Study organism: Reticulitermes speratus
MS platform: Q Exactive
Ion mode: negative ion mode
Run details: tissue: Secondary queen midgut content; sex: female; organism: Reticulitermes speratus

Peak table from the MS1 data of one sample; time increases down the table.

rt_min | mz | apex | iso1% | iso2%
18.17 | 492.8559 | 1.4e4 | - | -
18.19 | 664.4198 | 2.5e4 | - | -
18.19 | 277.8767 | 1.8e4 | - | -
18.22 | 387.8937 | 2.0e4 | - | -
18.22 | 332.8608 | 1.6e4 | - | -
18.24 | 411.8812 | 1.4e4 | - | -
18.24 | 467.8187 | 1.4e4 | - | -
18.27 | 462.8059 | 1.9e4 | - | -
18.27 | 422.8216 | 1.4e4 | - | -
18.30 | 379.8660 | 1.5e4 | - | -
18.30 | 342.8967 | 1.4e4 | - | -
18.33 | 316.8749 | 2.1e4 | - | -
18.33 | 312.8554 | 1.9e4 | - | -
18.33 | 353.8556 | 1.4e4 | - | -
18.33 | 243.9469 | 1.4e4 | - | -
18.35 | 446.8320 | 2.1e4 | - | -
18.35 | 521.8097 | 2.0e4 | - | -
18.35 | 340.9072 | 1.6e4 | - | -
18.41 | 585.8195 | 1.5e4 | - | -
18.41 | 405.8491 | 1.5e4 | - | -
18.41 | 515.8520 | 1.4e4 | - | -
18.44 | 589.7631 | 1.8e4 | - | -
18.44 | 444.9107 | 1.6e4 | - | -
18.44 | 296.9478 | 1.4e4 | - | -
18.46 | 634.7607 | 1.7e4 | - | -
18.49 | 343.1242 | 1.7e4 | - | -
18.49 | 452.8461 | 1.6e4 | - | -
18.51 | 586.8189 | 3.0e4 | - | -
18.51 | 492.8207 | 2.1e4 | - | -
18.51 | 546.8396 | 2.0e4 | - | -
18.51 | 555.7968 | 1.7e4 | - | -
18.51 | 508.8286 | 1.5e4 | - | -
18.55 | 408.8231 | 2.9e4 | - | -
18.55 | 305.8607 | 2.6e4 | - | -
18.55 | 325.8331 | 2.4e4 | - | -
18.55 | 476.8476 | 2.0e4 | - | -
18.55 | 568.1948 | 1.9e4 | - | -
18.55 | 297.8272 | 1.8e4 | - | -
18.55 | 385.8446 | 1.6e4 | - | -
18.55 | 350.9235 | 1.4e4 | - | -
